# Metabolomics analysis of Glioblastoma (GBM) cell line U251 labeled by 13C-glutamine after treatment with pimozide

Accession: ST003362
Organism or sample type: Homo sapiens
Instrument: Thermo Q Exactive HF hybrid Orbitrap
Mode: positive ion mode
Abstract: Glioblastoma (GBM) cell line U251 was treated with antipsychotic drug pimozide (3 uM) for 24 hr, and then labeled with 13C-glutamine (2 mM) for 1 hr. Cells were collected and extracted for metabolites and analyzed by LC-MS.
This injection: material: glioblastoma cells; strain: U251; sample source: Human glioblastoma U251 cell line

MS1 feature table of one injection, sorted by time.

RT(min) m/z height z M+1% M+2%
13.81 186.112 1.6e5 1 11 -
13.81 114.066 1.7e5 - - -
13.83 209.117 2.1e5 1 13 -
13.83 554.310 1.7e5 2 54 -
13.83 565.302 2.4e5 2 55 -
13.85 481.258 4.9e5 2 54 -
13.86 172.133 3.8e5 - - -
13.87 283.151 1.9e5 - - -
13.87 241.143 2.0e5 1 13 -
13.95 883.278 2.0e5 - - -
13.96 883.077 1.5e5 1 22 -
13.97 883.478 2.0e5 - - -
13.97 288.180 2.8e5 1 16 -
13.98 292.175 1.5e5 - - -
13.99 253.104 1.5e5 1 13 -
13.99 313.161 2.2e5 - - -
14.00 565.361 2.1e5 - - -
14.00 283.151 2.1e5 - - -
14.01 564.357 7.7e5 - - -
14.01 278.159 2.6e5 - - -
14.01 283.115 3.1e5 - - -
14.03 155.085 1.6e5 - - -
14.06 188.128 5.3e5 - - -
14.07 74.060 3.0e5 - - -
14.08 171.101 5.1e5 1 10 -
14.09 111.080 7.3e5 - - -
14.09 237.148 3.5e5 1 15 -
14.09 427.161 1.6e5 1 20 -
14.10 615.826 4.2e5 2 69 -
14.11 208.133 1.5e5 1 19 -
14.11 271.115 5.8e5 - - -
14.11 121.101 4.5e5 1 12 -
14.11 153.091 4.3e5 - - -
14.11 95.085 4.2e5 - - -
14.11 125.096 1.9e5 - - -
14.12 200.128 5.4e5 - - -
14.12 74.060 3.0e5 - - -
14.12 230.138 2.1e5 - - -
14.12 260.185 1.9e5 1 14 -
14.13 166.094 2.0e5 - - -
14.13 453.343 6.8e5 1 28 5
14.14 184.105 1.7e5 - - -
14.15 80.948 1.6e5 - - -
14.16 244.154 1.8e5 1 14 -
14.20 232.154 3.1e5 1 11 -
14.20 237.110 1.7e5 - - -
14.21 621.811 2.0e5 2 71 -
14.21 295.151 2.7e5 1 15 -
14.25 213.146 3.1e5 - - -
14.25 69.070 2.2e5 - - -
14.26 163.111 1.7e5 1 13 -
14.28 608.385 3.9e5 1 30 8
14.28 288.180 2.0e5 - - -
14.31 653.364 1.5e5 3 102 -
14.33 409.251 3.2e5 3 79 -
14.33 613.372 2.1e5 2 73 -
14.42 659.336 2.5e5 - - -
14.42 637.353 2.4e5 1 38 -
14.42 107.049 1.9e5 - - -
14.43 422.262 3.7e5 2 51 -
14.43 223.132 1.5e5 - - -
14.44 74.060 3.0e5 - - -
14.45 249.169 2.4e5 1 13 -
14.46 69.045 2.8e5 - - -
14.47 502.324 3.3e5 2 61 -
14.48 74.096 2.5e5 - - -
14.49 109.101 3.8e5 - - -
14.51 69.045 2.6e5 - - -
14.54 335.222 2.5e5 2 30 -
14.54 652.409 2.4e5 1 32 -
14.54 185.117 2.2e5 - - -
14.54 202.144 4.2e5 - - -
14.55 179.063 4.7e5 - - -
14.56 167.106 4.9e5 1 12 -
14.57 288.180 2.6e5 1 19 -
14.58 142.122 1.7e5 - - -
14.60 260.149 2.4e5 - - -
14.60 90.976 1.6e5 - - -
14.60 80.948 1.7e5 - - -
14.61 239.089 6.5e5 1 12 -
14.61 272.149 4.6e5 1 13 -
14.61 173.080 3.0e5 1 10 -
14.61 234.133 9.2e5 1 12 -
14.61 273.167 6.2e5 - - -
14.61 285.130 2.9e5 - - -
14.62 268.211 3.2e5 - - -
14.62 258.169 3.1e5 1 14 -
14.62 280.151 3.0e5 1 15 -
14.62 225.110 1.7e5 - - -
14.65 230.117 1.5e5 - - -
14.67 211.133 7.4e5 1 13 -
14.67 147.117 1.6e5 1 13 -
14.67 251.126 2.0e5 - - -
14.67 246.170 7.0e5 - - -
14.67 229.143 3.3e5 1 9 -
14.68 313.162 2.0e5 - - -
14.71 610.017 3.3e5 3 96 -
14.73 271.115 5.2e5 - - -
14.74 249.144 2.5e5 1 13 -
14.75 287.146 2.3e5 - - -
14.77 166.086 2.2e5 1 12 -
14.77 265.164 2.1e5 - - -
14.77 272.149 5.8e5 1 13 -
14.77 357.151 1.8e5 1 18 -
14.78 74.060 2.9e5 - - -
14.78 221.138 3.4e5 1 9 -
14.78 238.164 2.6e5 - - -
14.79 224.126 1.1e6 1 11 -
14.79 184.133 8.8e5 1 12 -
14.79 357.235 7.1e5 2 35 -
14.79 202.143 6.3e5 1 11 -
14.81 657.363 3.2e5 3 111 -
14.83 74.096 2.4e5 - - -
14.84 258.169 2.3e5 1 13 -
14.84 280.151 2.1e5 1 15 -
14.86 245.138 1.8e5 - - -
14.87 285.130 6.7e5 1 14 -
14.88 139.075 2.6e5 1 9 -
14.88 218.138 3.2e5 1 11 -
14.88 262.164 2.1e5 - - -
14.89 199.096 1.9e5 - - -
14.91 597.267 3.6e5 1 29 9
14.91 592.311 6.1e5 1 31 11
14.95 223.094 3.5e5 1 11 -
14.95 201.112 1.8e5 1 11 -
14.96 258.169 1.9e5 1 13 -
14.97 280.151 2.0e5 1 14 -
14.97 198.128 1.9e5 - - -
14.98 329.156 5.6e5 1 18 -
14.98 324.201 2.1e5 1 21 -
14.99 286.164 3.0e5 - - -
14.99 167.106 3.7e5 1 13 -
15.00 125.096 1.8e5 - - -
15.00 74.060 3.1e5 - - -
15.01 379.248 8.2e5 2 35 -
15.04 269.137 4.2e5 1 14 -
15.10 223.130 1.9e5 - - -
15.10 311.146 1.6e5 - - -
15.13 227.127 2.7e5 1 10 -
15.15 355.062 1.8e5 1 22 -
15.16 735.903 2.3e5 2 80 -
15.18 164.136 6.1e5 - - -
15.18 288.180 2.3e5 1 18 -
15.18 257.138 1.5e5 - - -
15.19 107.070 6.2e5 - - -
15.19 185.115 5.5e5 1 8 -
15.19 275.168 3.3e5 - - -
15.19 567.312 3.2e5 2 66 -
15.19 89.059 2.8e5 - - -
15.20 279.120 3.7e5 - - -
15.21 313.161 2.5e5 - - -
15.22 401.261 6.7e5 2 39 -
15.27 272.040 6.7e5 1 14 -
15.28 294.022 3.4e5 1 13 9
15.28 650.828 3.2e5 - - -
15.28 867.266 1.7e5 2 59 -
15.28 743.373 2.6e5 - - -
15.28 743.945 1.8e5 - - -
15.28 743.659 3.5e5 - - -
15.28 650.952 2.3e5 - - -
15.28 650.577 2.1e5 - - -
15.29 743.516 4.0e5 - - -
15.29 766.693 1.8e5 - - -
15.29 766.771 1.5e5 - - -
15.29 743.801 3.0e5 - - -
15.29 650.702 3.1e5 - - -
15.29 345.151 3.0e5 1 16 -
15.29 830.502 1.7e5 - - -
15.29 830.419 1.5e5 3 93 -
15.30 651.079 1.5e5 - - -
15.31 714.804 4.6e5 - - -
15.31 714.554 4.1e5 - - -
15.31 705.050 2.8e5 - - -
15.31 830.586 1.8e5 - - -
15.31 846.357 1.5e5 - - -
15.31 779.602 8.4e5 - - -
15.31 845.956 3.9e5 - - -
15.31 845.857 3.1e5 - - -
15.31 705.217 2.9e5 - - -
15.31 714.971 2.4e5 - - -
15.31 779.966 2.4e5 - - -
15.31 714.721 5.0e5 - - -
15.31 159.065 4.8e5 - - -
15.31 768.962 2.6e5 - - -
15.31 845.757 2.1e5 2 101 -
15.32 779.512 8.3e5 - - -
15.32 779.694 6.9e5 - - -
15.32 857.363 6.4e5 - - -
15.32 857.562 5.8e5 - - -
15.32 857.462 5.6e5 - - -
15.32 769.235 5.6e5 - - -
15.32 714.637 5.1e5 - - -
15.32 769.053 5.1e5 - - -
15.32 705.384 2.0e5 - - -
15.32 857.867 2.0e5 - - -
15.32 779.421 6.3e5 - - -
15.32 779.330 4.0e5 - - -
15.32 846.057 3.7e5 - - -
15.32 714.888 3.6e5 - - -
15.32 769.417 3.4e5 - - -
